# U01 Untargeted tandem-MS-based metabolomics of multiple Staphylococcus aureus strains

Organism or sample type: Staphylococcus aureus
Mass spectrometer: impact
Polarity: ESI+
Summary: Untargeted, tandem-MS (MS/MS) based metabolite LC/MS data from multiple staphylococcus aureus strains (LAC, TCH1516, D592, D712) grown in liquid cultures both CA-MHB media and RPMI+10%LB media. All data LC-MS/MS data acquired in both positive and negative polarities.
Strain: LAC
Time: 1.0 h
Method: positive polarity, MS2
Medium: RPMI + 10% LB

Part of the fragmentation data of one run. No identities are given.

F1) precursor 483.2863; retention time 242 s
101.0702 5
116.0704 4
126.0542 11
155.0791 5
167.1164 6
169.1309 7
171.1121 5
183.1482 33
195.1119 7
199.1041 6
211.1432 24
212.1002 5
212.1420 5
215.1377 100
216.1396 10
226.1520 5
229.1490 6
230.1146 6
284.1237 8
294.1779 7
295.1844 6
308.1975 21
312.1898 10
316.1806 4
365.2212 5
391.2313 14
409.2392 6
410.2410 6
422.2445 4
426.2674 6
440.2474 6

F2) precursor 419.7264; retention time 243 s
120.0815 10
127.0846 16
133.0600 12
138.1265 6
155.0807 100
156.0820 8
183.1478 66
184.1489 7
213.0860 41
217.1327 72
218.1351 8
224.1394 6
230.1120 94
231.1133 11
240.1707 21
245.1269 43
246.1328 7
252.1328 33
253.1332 5
285.1986 5
302.1466 7
337.2227 54
338.2256 7
342.1818 5
349.1889 4
365.2162 16
371.2070 7
399.1993 24

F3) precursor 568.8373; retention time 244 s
115.0845 5
129.1019 8
133.0594 6
183.1484 7
186.1231 6
197.1306 4
198.1207 8
213.0861 19
215.1391 9
226.1184 43
227.1160 5
230.1130 100
231.1161 11
243.1343 16
284.1259 5
339.2009 22
340.2029 6
356.2165 7
371.1892 4
440.2506 6
468.2451 37
469.2415 9

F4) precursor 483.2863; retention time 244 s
126.0908 5
127.0855 4
155.0849 5
167.1171 5
167.1523 6
183.1494 34
184.1493 5
185.0917 7
195.1080 11
211.1433 34
212.1034 7
212.1447 5
213.0876 5
215.1393 100
216.1418 11
217.1423 4
228.1266 4
230.1111 13
268.1652 7
284.1289 11
294.1801 13
295.1823 4
308.1982 21
311.2094 4
312.1888 11
316.1844 5
391.2352 13
395.2426 5
409.2378 15
410.2523 4
421.2846 4
422.2437 5
440.2545 7

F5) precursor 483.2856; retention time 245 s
98.0585 6
126.0546 5
126.0912 5
127.0834 5
155.0803 8
169.1322 5
171.1130 5
183.1502 29
184.1549 4
186.0914 4
195.1137 12
211.1432 24
212.1492 4
215.1387 100
216.1402 11
230.1136 9
268.1660 4
294.1808 7
308.1924 16
312.1969 9
313.1953 4
331.1625 5
365.2158 6
391.2437 6
409.2475 10
426.2673 4

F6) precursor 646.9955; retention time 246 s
110.0719 16
115.0842 16
120.0789 37
155.0890 22
183.1490 33
198.1195 22
211.1432 22
212.1403 16
226.1185 46
234.1072 21
235.1185 28
243.1366 18
266.1209 32
278.1508 53
296.1624 31
314.1348 19
323.1747 30
331.1585 50
341.1768 18
351.1997 15
363.1745 27
367.2354 22
377.2154 16
395.2313 35
411.2067 20
419.7219 35
420.2217 20
428.2142 100
429.2149 19
447.2298 14
526.2640 21
558.2910 16
573.3164 28
616.8329 41
628.2987 16
645.3350 15

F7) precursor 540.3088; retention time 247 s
86.0966 4
126.0920 5
141.1015 11
155.1172 17
167.1170 5
171.1104 5
183.1124 16
183.1495 12
195.1117 11
200.1388 71
201.1412 9
211.1440 8
215.1384 100
216.1404 9
228.1348 8
230.1139 6
294.1824 6
308.1956 17
312.1918 5
316.1875 7
325.1852 4
365.2193 5
391.2351 7
392.2357 5
409.2440 15
426.2718 8
519.2931 7
537.3054 14
538.3062 4

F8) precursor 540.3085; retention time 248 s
86.0959 6
126.0534 5
126.0894 5
141.1007 10
155.1166 16
167.1165 6
183.1132 15
183.1476 14
195.1105 10
200.1387 68
201.1398 8
211.1434 11
215.1390 100
216.1417 10
228.1344 9
230.1130 8
294.1808 8
308.1975 19
312.1896 8
316.1866 5
325.1849 4
391.2336 12
409.2444 16
426.2684 7
509.3105 5
519.2933 4
523.2903 5
537.3033 14

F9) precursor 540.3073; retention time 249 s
86.0960 6
126.0545 6
126.0909 6
141.1012 10
155.1166 21
167.1167 7
183.1116 14
183.1478 12
195.1120 8
200.1391 75
201.1411 8
211.1433 13
215.1382 100
216.1416 11
228.1344 12
230.1129 6
294.1806 7
308.1964 15
312.1913 6
316.1875 4
365.2207 5
391.2331 9
409.2440 14
426.2702 7
519.2941 5
537.3050 12

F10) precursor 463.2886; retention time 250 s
106.0506 10
115.0838 21
118.0862 11
120.0622 9
120.0817 15
129.1002 27
155.0782 18
197.1317 10
198.1227 21
199.0670 10
212.1062 10
213.0881 9
215.1383 11
217.1312 8
226.1170 100
227.1197 25
228.1797 8
229.1501 13
231.1665 8
235.1124 11
242.1128 8
244.1644 11
251.1319 10
252.1368 9
263.1369 13
264.1346 11
279.1388 9
311.2048 14
325.1506 9
339.2069 26
340.2007 8
364.2267 14
442.3049 10
450.2242 10
453.2900 21
457.7328 9

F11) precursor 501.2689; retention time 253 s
86.0959 4
101.0696 6
127.0842 23
136.0740 69
137.0782 8
155.0811 22
169.1331 50
170.1367 5
181.0966 41
193.0984 4
197.1284 34
202.0860 7
209.0894 6
215.1381 100
216.1454 8
227.1002 9
230.1131 11
240.0944 4
241.0795 5
254.1494 7
255.1324 4
258.0768 5
258.1069 11
272.1615 20
275.1005 11
280.1644 5
292.1286 44
293.1318 6
310.2102 13
326.1775 6
338.1323 6
367.2318 5
404.1508 5
421.1729 20
422.1750 7
475.2223 4

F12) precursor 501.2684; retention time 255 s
101.0719 9
110.0708 12
127.0859 32
129.0993 9
136.0752 80
137.0782 11
147.0446 10
155.0822 18
169.1329 50
181.0704 10
181.0957 28
197.1282 59
198.1270 9
209.0935 10
213.0879 20
214.1523 10
215.1412 90
216.1435 16
226.1194 80
227.1080 16
229.1548 9
230.1121 100
243.1367 13
272.1599 23
275.1024 13
292.1288 41
310.2171 12
325.1845 18
338.1287 9
339.2013 62
355.1604 11
421.1750 16
438.2666 14
440.2518 12
451.2162 10
468.2456 66

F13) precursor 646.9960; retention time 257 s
120.0795 20
155.0921 19
167.1187 20
195.1140 20
198.1252 21
217.0837 18
226.1191 31
230.1168 21
235.1184 20
263.1340 25
266.1237 32
278.1517 36
296.1573 27
314.1335 18
323.1712 25
331.1594 49
341.1858 16
360.1904 29
363.1771 48
395.2335 22
405.7130 22
419.7202 36
428.2130 100
429.2203 21
468.2563 18
500.2400 20
526.2781 20
536.2544 74
537.2526 19
558.2920 24
567.3010 21
573.3122 27
607.8250 27
616.8288 31
617.3342 26
628.2987 27

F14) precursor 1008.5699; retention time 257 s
197.1280 5
226.1182 19
230.1138 24
244.1305 5
325.1804 8
326.2083 8
329.1845 6
339.1983 12
341.1817 14
356.2215 5
360.1926 4
438.2680 18
440.2452 8
468.2464 25
469.2548 5
567.3098 24
568.3025 11
581.3291 9
582.3220 6
652.3982 11
662.3832 4
680.3948 73
681.4073 11
682.3897 5
751.4739 11
752.4795 4
762.4500 5
779.4651 100
780.4691 57
781.4732 14
969.4895 4
1008.5775 93

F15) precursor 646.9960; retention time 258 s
104.0505 17
110.0705 23
120.0806 34
195.1078 16
212.1395 19
217.0782 17
226.1187 47
230.1124 28
235.1189 21
245.1285 18
252.1418 21
259.1341 17
266.1237 31
278.1463 41
296.1672 28
314.1346 24
315.1531 24
323.1692 53
331.1619 58
360.1871 33
363.1753 49
395.2287 25
419.7182 22
420.2229 18
428.2132 100
429.2156 20
468.2287 21
500.2331 21
536.2473 73
537.2463 22
567.7964 19
573.3126 22
607.8249 22
616.8329 22
617.3377 20
628.2925 26

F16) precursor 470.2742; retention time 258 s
112.0840 8
115.0830 5
127.0827 10
155.0810 35
163.1202 5
169.1363 10
181.1328 12
183.1463 5
201.1217 5
211.1424 6
213.0861 5
217.1329 26
219.1286 8
226.1563 9
229.1525 100
230.1560 10
235.1074 6
237.1216 5
239.1495 12
243.1328 5
257.1286 14
284.1269 17
285.1246 10
325.1848 5
326.2261 6
336.2083 5
342.2111 6
369.2130 12
382.2602 5
391.2307 5
397.2014 13
410.2411 9
423.2614 6
430.2479 6
444.2113 4
467.2767 10

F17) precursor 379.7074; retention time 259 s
84.0433 5
102.0549 5
118.0871 7
120.0803 19
141.1008 12
143.1172 19
169.0958 12
169.1331 10
171.1130 15
183.1111 20
197.1281 7
199.1066 34
200.1092 6
211.1064 4
217.1322 100
218.1350 16
227.1006 28
228.0974 5
229.1167 19
245.1275 38
245.1644 4
246.1237 5
268.1643 21
298.1537 6
316.1600 4
326.1685 5
342.1850 6
344.1832 12

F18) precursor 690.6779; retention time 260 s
101.0726 15
120.0799 35
183.1492 14
195.1129 29
211.1457 22
212.1422 18
217.0797 19
217.1339 15
223.1537 14
226.1190 54
227.1008 14
229.1542 71
234.1100 17
235.1195 20
245.1273 18
249.0989 15
251.1515 31
269.1079 46
278.1489 23
314.1360 17
323.1716 34
331.1641 40
344.1837 19
363.1780 24
380.1775 27
380.6725 19
395.2317 24
397.1613 24
428.2151 100
429.2190 32
485.2401 27
526.2766 18
573.3226 18
673.3436 22
682.3472 27
682.8570 17

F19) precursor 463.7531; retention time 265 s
98.0556 7
120.0786 33
121.0812 7
126.0509 15
148.0615 13
167.0823 9
180.1157 10
181.0952 11
187.1075 9
195.1144 25
197.1252 24
198.1223 9
216.1085 7
217.1367 31
233.1632 9
244.1205 15
245.1138 100
246.1336 15
265.1560 9
267.1255 7
278.1840 7
285.1319 8
294.1846 11
324.1447 8
324.2200 8
341.1841 9
342.1830 35
344.1747 7
358.2041 15
372.6853 8
380.1891 7
390.2173 9
413.2490 8
427.2728 20
441.2480 10
455.2703 27

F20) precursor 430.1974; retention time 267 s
129.1039 6
147.0726 7
167.0840 7
169.1344 7
173.1276 9
183.1474 6
185.0935 9
217.1315 6
226.1514 9
227.0994 8
239.1319 6
243.1299 5
244.1250 13
245.1286 9
251.1282 7
261.1255 18
262.1407 6
287.1548 29
296.1569 6
310.1573 28
316.1386 34
317.1353 13
330.1316 10
357.6638 7
359.1754 6
365.1839 7
365.6771 6
380.6606 100
381.1629 31
381.2143 6
381.6628 17
383.1599 6
383.1933 10
407.1920 11
423.1873 12
430.1956 22

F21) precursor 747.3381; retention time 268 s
86.0958 6
129.1017 5
147.1103 8
183.1494 6
215.1378 5
217.1358 4
226.1515 5
227.1573 5
229.1541 16
230.1145 8
232.0580 9
244.1266 9
244.1653 100
245.1669 12
329.1147 9
357.1115 28
358.1131 5
488.2881 8
747.3361 90

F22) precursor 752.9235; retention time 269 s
173.1273 5
215.1386 100
216.1407 8
226.1179 28
229.1553 5
230.1125 10
308.1991 8
316.1847 14
340.1618 35
341.1647 7
391.2300 5
408.2252 5
409.2415 7
425.2477 12
426.2394 5
453.2460 32
454.2459 6
522.2643 6
523.2621 6
537.3041 11
540.2764 9
541.2925 5
610.3483 4
620.3336 7
635.3487 12
636.3451 10
637.3417 5
638.3503 20
639.3618 8
653.3609 30
654.3654 11

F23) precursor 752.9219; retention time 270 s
173.1292 9
198.1231 5
201.1252 5
215.1394 100
216.1420 11
226.1194 37
227.1212 4
230.1146 9
308.1989 8
316.1859 14
331.1635 6
340.1633 45
341.1682 6
357.1903 7
391.2369 7
408.2313 5
409.2462 8
425.2514 14
426.2437 5
453.2484 35
454.2494 11
522.2692 9
523.2611 5
537.3015 10
540.2780 7
541.2964 5
594.3494 5
610.3573 5
620.3461 10
625.3693 6
635.3543 15
636.3417 12
638.3508 21
639.3525 8
653.3600 25
654.3693 11

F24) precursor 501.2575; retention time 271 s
116.0685 6
120.0786 7
127.0834 9
133.0601 8
136.0741 10
155.0800 40
156.0786 6
173.1277 15
183.1478 37
188.1074 7
198.1191 8
201.1213 8
204.1343 11
211.1426 6
213.0873 24
215.1391 28
217.1321 15
226.1178 21
230.1138 100
231.1158 10
232.1160 6
233.1270 13
245.1237 18
252.1329 20
261.1212 20
294.1784 7
301.1889 12
302.1531 7
329.1913 9
337.2234 33
338.2253 8
340.1599 19
365.2225 13
387.2073 6
391.2350 6
399.2057 9

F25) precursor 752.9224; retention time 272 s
173.1261 7
199.1063 4
215.1379 100
216.1417 13
226.1166 32
230.1130 7
294.1779 4
308.1942 9
316.1854 12
331.1605 5
340.1604 36
341.1613 8
357.1866 5
391.2319 6
408.2208 5
409.2415 7
425.2494 11
453.2458 36
454.2479 10
522.2639 6
523.2648 6
537.3015 12
540.2744 9
620.3412 8
621.3342 4
625.3703 5
635.3537 13
636.3437 10
638.3481 22
639.3567 7
653.3643 26
654.3665 9

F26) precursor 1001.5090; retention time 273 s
211.1480 2
217.1332 2
230.1126 8
233.1309 3
244.1252 2
252.1354 5
261.1212 2
337.2252 13
338.2320 2
343.1891 2
365.2202 14
366.2235 2
377.1853 2
408.1941 2
440.2562 4
497.2657 2
498.2712 2
505.2445 3
512.2922 3
528.2961 3
562.2610 2
577.2944 2
594.3267 27
595.3300 13
653.3702 2
741.4053 5
742.3950 2
744.4061 3
745.4218 2
772.4066 8
773.4080 5
852.4990 2
869.4478 2
984.4813 3
985.4883 3
1001.5172 100

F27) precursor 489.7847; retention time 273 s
107.0587 8
120.0772 16
126.0515 10
134.0710 16
173.1268 62
183.1466 46
195.1140 11
198.1231 9
199.1447 9
201.1245 9
203.1009 14
211.1433 14
226.1177 70
227.1159 9
229.1536 100
230.1562 17
243.1067 15
244.1328 8
247.1558 18
248.1590 8
275.1481 12
312.1698 20
324.1328 9
326.2108 73
338.1825 10
340.1591 71
341.1702 10
358.1759 8
376.2243 8
383.1787 9
408.2194 9
409.2188 8
425.2485 15
438.1936 8
453.2443 21
454.2338 8

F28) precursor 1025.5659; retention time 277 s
245.1145 6
342.1804 8
373.1716 6
455.2650 10
583.3241 31
584.3275 11
653.4023 8
682.3926 4
781.4619 43
782.4656 19
783.4671 5
827.4312 100
828.4340 43
829.4372 11
1025.5690 64

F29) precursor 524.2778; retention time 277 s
98.0599 5
120.0784 18
126.0526 7
167.1145 5
171.1484 75
172.1514 10
181.0949 5
195.1119 9
199.1428 17
217.1338 30
218.1348 5
229.1563 5
245.1140 79
246.1209 14
342.1797 30
343.1812 6
358.2111 13
375.2372 8
376.6830 38
377.1850 16
377.6844 5
395.1476 11
425.2084 100
425.7097 42
426.2132 16
426.7115 6
427.2691 15
455.2650 30
456.2674 14
458.2708 5
472.2935 14
473.2914 6
480.2536 8
486.2715 9
508.2385 27
509.2420 8

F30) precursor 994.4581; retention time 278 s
226.1197 7
233.1267 27
247.1014 9
261.1235 83
262.1266 15
279.1337 9
341.1140 7
358.1422 14
359.1231 17
360.1297 8
376.1872 100
377.1913 30
389.2205 7
478.1988 10
489.1736 10
489.2725 31
490.2378 7
490.2806 6
505.2035 29
506.1987 24
507.1911 10
574.2488 7
584.2351 7
590.2959 8
591.2829 16
601.2722 17
602.2559 10
618.2908 39
619.2822 61
620.2833 17
636.3431 8
878.4080 10
879.3804 17
879.4123 20
880.4046 11
994.4510 31

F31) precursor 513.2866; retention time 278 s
120.0799 26
126.0543 7
167.1172 9
171.1486 26
181.0975 5
195.1123 17
199.1434 7
209.0918 9
217.1329 32
218.1365 5
227.1026 6
233.1642 6
245.1152 100
246.1205 11
314.1864 4
342.1809 44
343.1849 8
355.1603 5
358.2126 12
375.2385 5
427.2700 21
428.2732 6
455.2654 38
456.2684 10
472.2920 17
473.2954 5
486.2712 7

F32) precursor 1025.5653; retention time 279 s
245.1124 6
342.1801 10
355.1611 4
373.1725 6
455.2648 12
486.2683 4
583.3249 33
584.3275 11
653.4023 9
682.3918 4
781.4622 43
782.4663 19
783.4699 4
827.4314 100
828.4349 45
829.4358 11
1025.5652 74

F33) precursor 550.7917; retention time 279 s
133.0591 6
136.0746 27
155.0809 26
183.1481 24
213.0858 16
217.1331 20
230.1128 100
231.1155 10
235.1430 18
240.1705 8
245.1281 16
252.1341 16
263.1398 9
337.2232 40
338.2252 6
365.2168 24
366.2191 6
399.2015 8

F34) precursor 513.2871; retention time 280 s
120.0794 26
126.0528 8
148.0593 4
167.1158 8
171.1480 27
181.0959 5
195.1116 19
199.1425 7
209.0910 9
214.1366 5
217.1325 33
218.1358 4
227.1023 7
233.1652 6
245.1153 100
246.1215 11
261.1591 4
342.1802 46
343.1847 8
355.1603 5
358.2114 12
359.2136 4
375.2382 5
427.2701 20
428.2726 6
455.2644 38
456.2669 9
472.2905 18
473.2940 4
486.2742 7

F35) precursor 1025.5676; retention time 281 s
245.1134 8
342.1820 9
373.1753 5
455.2645 8
555.3313 4
583.3249 33
584.3289 11
653.4063 8
781.4621 44
782.4669 17
783.4709 5
827.4305 100
828.4359 42
829.4362 11
1025.5695 72

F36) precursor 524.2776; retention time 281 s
101.0685 12
120.0793 47
126.0488 14
136.0718 15
171.1473 83
183.1503 19
195.1126 14
197.1261 14
199.1425 58
209.0929 17
213.1206 14
217.1346 33
226.1184 15
227.1031 26
229.1514 40
242.1408 11
245.1141 100
342.1815 55
355.1690 11
364.1786 12
376.6790 58
377.1839 36
425.2097 93
425.7112 40
427.2692 12
455.2700 43
456.2594 13
472.2893 15
473.2885 15
480.2585 13
486.2697 12
508.2472 30
509.2529 20

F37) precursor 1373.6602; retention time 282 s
212.1023 13
229.1528 18
419.1955 3
440.2488 60
441.2562 16
534.2216 8
553.3341 10
605.2515 4
629.3002 3
647.3066 8
755.4037 5
803.3354 3
821.3325 10
822.3271 4
906.4212 8
916.4066 11
917.4053 6
934.4136 71
935.4197 32
936.4193 10
1086.5431 4
1087.5481 4
1145.5050 11
1146.5013 4
1147.5062 3
1157.5822 3
1356.6394 3
1373.6586 100

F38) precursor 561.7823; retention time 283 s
120.0791 6
133.0625 7
136.0310 6
136.0756 87
137.0822 6
155.0797 30
156.0826 8
183.1229 6
183.1488 26
211.1404 6
213.0864 25
217.1336 62
230.1137 100
231.1162 16
235.1439 71
236.1456 7
244.1337 7
245.1273 25
246.1307 6
252.1330 20
263.1431 15
269.1594 7
337.2226 32
342.1837 7
359.2063 7
360.1957 7
365.2198 27
399.1984 12
423.2104 10
430.7181 10
431.2195 12
469.2820 7
501.2751 6
502.2752 6
527.2978 14
528.3112 7

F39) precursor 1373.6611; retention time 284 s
212.1036 8
229.1549 26
230.1627 3
440.2511 56
441.2553 17
534.2214 14
535.2266 4
553.3406 11
601.2695 5
619.2613 3
647.3038 7
718.3669 3
755.4055 4
803.3145 3
821.3358 12
822.3398 5
902.4756 4
906.4094 4
907.4233 6
916.4078 11
917.4116 7
934.4162 70
935.4265 29
936.4214 8
1031.4723 3
1086.5610 7
1087.5459 4
1128.4844 4
1145.5187 9
1146.5173 10
1373.6591 100

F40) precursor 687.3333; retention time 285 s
120.0794 5
167.0804 11
183.1464 5
184.1057 4
185.0908 11
189.0852 6
195.0749 5
212.1012 23
217.0813 24
229.1532 100
230.1556 10
244.1290 4
288.1203 7
309.1457 9
440.2490 11
498.1970 4
516.2068 7
534.2176 18
535.2192 7
605.2540 4
